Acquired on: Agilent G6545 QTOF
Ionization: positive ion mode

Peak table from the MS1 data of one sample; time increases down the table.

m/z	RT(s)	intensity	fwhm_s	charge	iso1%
396.226	312	1.3e4	4	1	25
665.613	312	5.7e3	3	-	-
665.813	312	4.5e3	3	-	-
666.605	312	3.9e3	3	-	-
374.244	312	3.9e3	5	1	34
631.277	312	3.6e3	4	1	53
558.344	312	3.3e3	3	3	89
666.407	312	3.2e3	3	-	-
557.682	312	3.1e3	2	-	-
558.511	312	3.0e3	3	3	80
664.418	312	2.8e3	2	-	-
665.413	312	3.7e3	3	-	-
666.808	312	3.4e3	3	-	-
564.853	312	3.2e3	3	3	117
573.115	313	8.9e3	2	1	30
674.418	313	5.3e3	3	-	-
674.618	313	4.6e3	3	-	-
674.218	313	4.2e3	3	-	-
565.021	313	3.5e3	3	3	58
674.819	313	3.4e3	2	-	-
566.674	313	3.3e3	3	3	58
673.427	313	3.3e3	3	-	-
673.627	313	3.2e3	3	-	-
565.681	313	2.7e3	3	3	113
683.223	313	6.2e3	2	-	-
675.412	313	5.4e3	3	-	-
675.611	313	3.6e3	3	-	-
572.358	313	3.5e3	3	-	-
573.186	313	3.4e3	3	3	69
684.615	313	3.0e3	3	-	-
683.423	314	4.9e3	3	-	-
684.216	314	4.2e3	3	-	-
683.024	314	4.0e3	3	-	-
579.863	314	3.7e3	3	-	-
683.624	314	3.4e3	3	-	-
684.015	314	3.0e3	3	1	56
574.179	314	2.9e3	2	-	-
682.231	314	2.8e3	3	-	-
684.417	314	2.8e3	4	-	-
573.019	314	2.8e3	3	3	90
